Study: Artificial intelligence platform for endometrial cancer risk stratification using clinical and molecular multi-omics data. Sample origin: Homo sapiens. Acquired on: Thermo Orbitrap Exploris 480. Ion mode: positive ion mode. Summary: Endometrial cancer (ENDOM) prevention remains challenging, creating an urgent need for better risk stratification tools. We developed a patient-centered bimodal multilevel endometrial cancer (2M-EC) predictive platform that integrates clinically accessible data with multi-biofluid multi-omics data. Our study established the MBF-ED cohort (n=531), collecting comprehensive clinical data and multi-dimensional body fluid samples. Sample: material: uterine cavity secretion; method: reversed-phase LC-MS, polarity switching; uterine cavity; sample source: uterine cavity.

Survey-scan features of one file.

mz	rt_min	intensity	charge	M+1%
874.579	9.31	8.1e5	-	-
468.345	9.31	8.1e5	-	-
752.558	9.31	7.9e5	-	-
720.540	9.31	7.5e5	-	-
1071.789	9.31	6.4e5	2	154
876.592	9.31	6.0e5	-	-
819.606	9.31	5.9e5	-	-
524.298	9.32	4.2e6	1	28
469.389	9.32	2.6e6	1	27
339.289	9.32	2.4e6	1	28
562.423	9.32	1.2e6	-	-
581.308	9.32	1.2e6	-	-
571.429	9.32	1.1e6	-	-
754.564	9.32	1.1e6	3	71
415.357	9.32	8.5e5	-	-
656.457	9.32	5.6e5	-	-
327.201	9.32	5.5e5	-	-
551.451	9.33	8.7e6	1	28
573.433	9.33	5.6e6	1	36
589.406	9.33	1.9e6	-	-
626.521	9.33	8.2e5	-	-
772.547	9.33	8.1e5	-	-
361.331	9.33	8.0e5	-	-
731.277	9.33	7.4e5	-	-
433.368	9.33	7.4e5	-	-
601.509	9.33	5.9e5	-	-
494.359	9.35	6.9e5	-	-
717.261	9.35	5.3e5	-	-
304.284	9.36	7.9e5	-	-
1101.313	9.36	6.6e5	-	-
475.298	9.37	1.6e6	1	27
592.412	9.37	1.0e6	-	-
576.417	9.37	9.4e5	-	-
737.559	9.37	7.8e5	-	-
665.424	9.37	5.3e5	-	-
507.425	9.38	7.3e6	1	33
529.407	9.38	6.9e6	1	34
723.544	9.38	1.4e6	-	-
545.380	9.38	1.3e6	-	-
533.348	9.38	9.4e5	-	-
286.253	9.38	8.1e5	-	-
862.631	9.38	5.4e5	-	-
790.558	9.39	8.5e6	1	49
75.055	9.39	8.3e6	-	-
365.339	9.39	8.1e6	1	23
729.590	9.39	3.4e6	1	52
812.543	9.39	1.2e6	-	-
311.306	9.39	1.1e6	-	-
565.478	9.39	1.0e6	-	-
78.175	9.39	9.1e5	-	-
467.457	9.39	8.6e5	-	-
992.745	9.39	7.7e5	-	-
774.526	9.39	6.4e5	-	-
93.037	9.40	2.3e6	-	-
103.095	9.40	1.5e6	-	-
423.380	9.40	1.4e6	-	-
103.087	9.40	1.2e6	-	-
156.138	9.40	9.7e5	-	-
348.257	9.40	7.9e5	-	-
401.283	9.41	3.5e6	1	22
425.305	9.41	2.4e6	1	39
483.358	9.41	1.7e6	-	-
501.355	9.41	6.7e5	-	-
72.081	9.42	1.0e7	-	-
485.381	9.42	6.9e6	1	26
788.544	9.42	5.9e6	1	48
135.084	9.42	4.4e6	-	-
526.428	9.42	1.6e6	1	27
948.719	9.42	1.2e6	-	-
298.256	9.42	7.2e5	-	-
113.107	9.42	6.5e5	-	-
812.607	9.43	3.5e6	1	24
76.039	9.43	2.8e6	-	-
663.454	9.43	2.8e6	1	59
838.558	9.43	2.4e6	1	45
521.452	9.43	1.7e6	-	-
409.310	9.43	1.0e6	-	-
578.486	9.43	9.2e5	-	-
820.093	9.43	9.2e5	-	-
578.418	9.43	9.0e5	-	-
240.269	9.43	8.2e5	-	-
657.202	9.43	7.9e5	-	-
239.149	9.43	6.4e5	-	-
90.731	9.43	6.2e5	-	-
614.483	9.43	6.0e5	-	-
690.526	9.43	5.0e5	-	-
90.091	9.45	8.8e6	-	-
814.559	9.45	8.1e6	-	-
304.300	9.45	5.5e6	1	27
552.402	9.45	2.0e6	-	-
614.182	9.45	1.9e6	-	-
88.290	9.45	1.5e6	-	-
301.212	9.45	1.5e6	-	-
904.693	9.45	1.4e6	1	49
796.549	9.45	1.3e6	-	-
856.570	9.45	1.3e6	-	-
858.584	9.45	1.2e6	1	46
236.241	9.45	1.0e6	-	-
370.277	9.45	9.4e5	-	-
726.544	9.45	7.6e5	-	-
832.577	9.45	7.5e5	1	60
359.280	9.45	7.4e5	-	-
136.062	9.45	6.7e5	-	-
477.394	9.45	5.6e5	-	-
566.439	9.46	3.6e6	1	46
820.620	9.46	2.2e6	-	-
117.102	9.46	1.7e6	-	-
807.571	9.46	1.5e6	-	-
250.257	9.46	1.3e6	-	-
264.273	9.46	7.0e5	-	-
436.400	9.47	8.2e6	1	33
413.266	9.47	5.2e6	1	35
441.355	9.47	4.5e6	1	29
279.159	9.47	1.9e6	-	-
167.034	9.47	1.8e6	-	-
477.426	9.47	1.3e6	-	-
132.131	9.47	1.1e6	-	-
429.240	9.47	1.0e6	-	-
71.086	9.47	9.8e5	-	-
865.627	9.47	6.7e5	-	-
764.573	9.47	6.2e5	-	-
221.222	9.47	5.3e5	-	-
296.295	9.48	1.6e6	-	-
860.667	9.48	1.3e6	1	60
575.467	9.48	1.1e6	1	36
288.290	9.48	8.9e5	-	-
88.402	9.48	8.3e5	-	-
324.326	9.48	6.0e5	-	-
815.562	9.49	4.0e6	-	-
775.564	9.49	8.8e5	-	-
546.488	9.49	6.8e5	-	-
756.516	9.49	6.1e5	-	-
852.659	9.49	5.2e5	-	-
429.373	9.50	7.6e5	-	-
753.552	9.50	7.1e5	2	65
98.984	9.51	5.9e6	-	-
840.574	9.51	4.0e6	-	-
467.457	9.51	1.7e6	-	-
821.626	9.51	1.3e6	-	-
371.315	9.51	1.1e6	-	-
375.347	9.52	4.3e6	-	-
336.326	9.52	4.2e6	1	23
401.283	9.52	3.1e6	1	26
392.373	9.52	1.9e6	-	-
397.329	9.52	1.4e6	-	-
370.331	9.52	1.3e6	-	-
319.299	9.52	9.7e5	-	-
701.527	9.52	7.4e5	1	68
351.266	9.53	3.5e6	1	25
772.623	9.53	2.6e6	-	-
423.323	9.53	2.2e6	-	-
966.434	9.53	1.6e6	1	67
118.117	9.53	1.6e6	-	-
746.568	9.54	4.0e6	1	46
256.264	9.54	2.2e6	-	-
702.213	9.54	1.5e6	1	46
279.232	9.54	1.4e6	-	-
771.600	9.54	1.3e6	-	-
298.311	9.56	4.6e6	1	26
88.076	9.56	3.1e6	-	-
473.318	9.56	2.3e6	-	-
132.132	9.56	1.1e6	-	-
700.527	9.56	9.4e5	-	-
595.492	9.56	6.1e5	-	-
709.525	9.56	5.7e5	-	-
355.070	9.56	5.3e5	-	-
401.341	9.57	7.6e6	1	23
842.589	9.57	4.6e6	1	48
577.482	9.57	1.8e6	-	-
720.553	9.57	1.5e6	-	-
85.399	9.57	1.4e6	-	-
559.472	9.57	1.3e6	1	39
728.588	9.58	1.7e6	-	-
575.503	9.58	1.4e6	-	-
601.518	9.58	8.5e5	1	60
85.511	9.58	7.4e5	-	-
780.591	9.58	6.6e5	-	-
654.551	9.58	6.0e5	-	-
621.397	9.58	5.1e5	-	-
102.124	9.59	2.2e6	-	-
280.250	9.59	1.3e6	-	-
463.378	9.59	8.0e5	-	-
774.593	9.59	7.2e5	-	-
892.743	9.59	5.7e5	-	-
820.548	9.59	5.4e5	-	-
72.081	9.61	9.1e6	-	-
684.562	9.61	1.5e6	1	49
159.149	9.61	1.1e6	-	-
810.525	9.61	5.5e5	-	-
772.584	9.62	5.6e6	1	57
841.577	9.62	2.2e6	-	-
326.342	9.62	1.6e6	-	-
742.574	9.63	6.2e6	1	48
768.552	9.63	5.1e6	1	56
627.534	9.63	3.3e6	1	54
678.551	9.63	9.2e5	-	-
576.506	9.63	7.6e5	-	-
517.371	9.63	6.4e5	-	-
505.425	9.63	5.3e5	-	-
658.509	9.63	5.3e5	-	-
561.487	9.63	5.1e5	-	-
75.055	9.64	6.8e6	-	-
499.334	9.64	3.7e6	1	36
640.535	9.64	1.5e6	-	-
820.599	9.64	1.4e6	-	-
130.123	9.64	1.3e6	-	-
557.387	9.64	1.2e6	-	-
76.076	9.65	9.8e6	-	-
431.179	9.65	6.9e6	1	22
135.084	9.65	3.2e6	-	-
102.132	9.65	2.2e6	-	-
131.118	9.65	1.2e6	-	-
132.145	9.65	1.1e6	-	-
88.116	9.65	6.5e5	-	-
586.438	9.65	5.4e5	-	-
776.569	9.67	3.0e6	1	50
583.324	9.67	2.8e6	1	30
341.305	9.67	2.5e6	1	26
288.269	9.68	4.4e6	1	17
358.277	9.68	3.6e6	-	-
796.548	9.68	2.5e6	1	62
868.653	9.68	1.7e6	1	64
336.326	9.68	9.6e5	-	-
262.253	9.68	9.2e5	-	-
494.360	9.68	5.5e5	-	-
772.548	9.69	5.3e6	1	40
818.589	9.69	2.7e6	-	-
596.509	9.69	1.9e6	1	28
774.559	9.69	1.9e6	-	-
822.564	9.69	1.2e6	1	53
726.542	9.69	6.6e5	-	-
102.136	9.69	5.5e5	-	-
798.563	9.70	4.5e6	1	47
90.067	9.70	4.5e6	-	-
90.179	9.70	2.3e6	-	-
832.582	9.70	1.6e6	1	58
756.553	9.70	1.3e6	-	-
848.555	9.70	1.2e6	1	43
958.738	9.70	7.9e5	-	-
634.525	9.70	7.0e5	-	-
821.601	9.70	6.9e5	-	-
510.451	9.70	6.8e5	-	-
118.129	9.70	6.2e5	-	-
513.349	9.70	5.9e5	-	-
72.081	9.71	1.0e7	-	-
800.578	9.71	2.8e6	1	58
526.314	9.71	2.6e6	1	38
491.443	9.71	1.8e6	-	-
83.060	9.71	1.8e6	-	-
564.438	9.71	1.4e6	1	37
90.290	9.71	7.6e5	-	-
566.499	9.71	7.4e5	-	-
927.715	9.71	6.0e5	1	72
665.424	9.71	5.1e5	-	-
819.594	9.72	1.4e6	-	-
552.483	9.72	9.5e5	-	-
310.310	9.73	1.8e6	-	-
429.315	9.74	3.7e6	1	31
102.123	9.74	2.5e6	-	-
775.566	9.74	1.2e6	-	-
914.713	9.74	9.8e5	-	-
624.540	9.75	8.2e5	-	-
376.288	9.75	7.6e5	-	-
90.091	9.77	8.7e6	-	-
952.675	9.77	8.0e5	-	-
120.127	9.77	5.6e5	-	-
538.423	9.77	5.6e5	-	-
561.487	9.77	5.0e5	-	-
493.350	9.78	7.1e6	1	31
509.324	9.78	5.1e6	1	36
102.135	9.78	7.8e5	-	-
798.602	9.78	6.6e5	-	-
508.457	9.78	5.4e5	-	-
102.124	9.79	2.4e6	-	-
374.342	9.79	1.9e6	-	-
590.454	9.79	1.2e6	1	49
778.232	9.79	1.1e6	-	-
776.232	9.79	1.0e6	-	-
777.233	9.79	9.8e5	-	-
824.579	9.80	1.8e6	1	61
870.688	9.80	1.4e6	-	-
603.534	9.80	1.2e6	-	-
705.587	9.80	1.0e6	-	-
651.534	9.80	1.0e6	1	47
355.070	9.80	5.7e5	-	-
711.494	9.81	3.9e6	1	43
653.441	9.81	2.0e6	1	56
744.553	9.81	1.8e6	1	47
250.257	9.81	1.7e6	-	-
132.132	9.81	1.3e6	-	-
236.242	9.81	1.2e6	-	-
670.467	9.81	9.0e5	-	-
778.576	9.81	8.0e5	1	61
848.718	9.81	7.2e5	1	37
436.415	9.81	7.0e5	-	-
501.350	9.81	6.7e5	-	-
90.091	9.82	9.3e6	-	-
675.676	9.82	6.7e6	1	54
303.305	9.82	2.4e6	-	-
826.595	9.82	2.1e6	1	64
282.280	9.82	1.2e6	-	-
878.569	9.82	1.2e6	1	31
277.285	9.82	1.2e6	-	-
329.243	9.82	1.1e6	-	-
268.264	9.82	8.1e5	-	-
682.581	9.82	7.5e5	-	-
226.217	9.82	7.1e5	-	-
296.295	9.82	6.9e5	-	-
507.438	9.82	6.8e5	-	-
266.244	9.82	5.7e5	-	-
602.474	9.82	5.2e5	-	-
136.062	9.82	5.1e5	-	-
366.323	9.83	4.9e6	1	23
752.559	9.83	2.4e6	1	45
718.538	9.83	2.0e6	1	44
240.233	9.83	1.0e6	-	-
254.248	9.83	1.0e6	-	-
604.538	9.83	7.0e5	-	-
73.084	9.83	6.9e5	-	-
429.372	9.83	6.9e5	-	-
826.662	9.84	1.9e6	1	33
520.508	9.84	8.5e5	-	-
895.602	9.84	5.8e5	-	-
770.605	9.85	6.3e6	1	48
135.084	9.85	3.6e6	-	-
398.363	9.85	3.3e6	-	-
577.519	9.85	1.5e6	1	47
495.488	9.85	9.7e5	-	-
1069.235	9.85	7.6e5	-	-
142.123	9.85	5.8e5	-	-
76.076	9.86	1.0e7	-	-
429.315	9.86	4.3e6	1	26
393.370	9.88	8.6e6	1	24
1046.719	9.88	5.8e5	2	141
1024.707	9.89	1.7e6	2	79
744.590	9.90	6.9e6	1	49
1002.695	9.90	2.2e6	1	43
782.637	9.90	1.8e6	1	44
718.574	9.90	1.0e6	1	53
185.077	9.90	5.2e5	-	-
84.510	9.91	6.7e6	-	-
98.984	9.91	2.1e6	-	-
284.295	9.91	2.0e6	-	-
877.700	9.91	1.3e6	1	56
1003.195	9.91	1.3e6	2	73
686.201	9.91	8.0e5	-	-
341.267	9.91	7.0e5	-	-
268.300	9.91	6.3e5	-	-
263.270	9.92	7.6e6	1	17
277.285	9.92	1.3e6	-	-
684.203	9.92	1.3e6	-	-
980.681	9.92	1.3e6	2	145
685.202	9.92	9.5e5	-	-
236.242	9.92	8.9e5	-	-
275.270	9.92	8.3e5	-	-
326.287	9.92	7.6e5	-	-
891.715	9.92	6.3e5	-	-
100.112	9.93	1.0e7	-	-
84.621	9.93	3.3e6	-	-
102.124	9.93	2.3e6	-	-
379.297	9.93	1.9e6	1	36
802.594	9.93	9.4e5	-	-
84.733	9.93	8.2e5	-	-
289.285	9.93	6.8e5	-	-
854.569	9.94	3.8e6	1	62
818.639	9.94	2.9e6	1	46
958.666	9.94	1.6e6	2	108
798.537	9.94	1.1e6	1	72
850.669	9.94	5.5e5	-	-
102.123	9.95	2.6e6	-	-
738.609	9.95	1.9e6	1	33
469.368	9.95	8.1e5	-	-
119.126	9.96	1.0e7	-	-
450.430	9.96	2.5e6	1	30
936.654	9.96	1.5e6	2	106
805.605	9.96	6.4e5	-	-
354.373	9.97	1.7e6	-	-
83.061	9.97	1.7e6	-	-
870.602	9.97	1.1e6	1	78
775.566	9.97	6.0e5	-	-
822.565	9.97	5.0e5	-	-
796.549	9.98	6.8e5	1	62
647.512	10.00	1.3e6	1	40
914.641	10.00	1.3e6	2	109
821.625	10.00	8.4e5	-	-
825.581	10.00	6.4e5	-	-
81.619	10.00	6.0e5	-	-
145.097	10.00	5.2e5	-	-
100.112	10.01	8.0e6	-	-
463.448	10.01	5.9e6	1	33
392.389	10.01	1.9e6	1	29
844.654	10.01	1.1e6	-	-
850.250	10.01	7.3e5	-	-
673.528	10.02	3.4e6	1	33
87.401	10.02	3.2e6	-	-
87.512	10.02	1.5e6	-	-
892.624	10.02	9.9e5	2	97
903.715	10.02	6.1e5	-	-
623.619	10.02	5.6e5	-	-
442.354	10.03	3.8e6	1	28
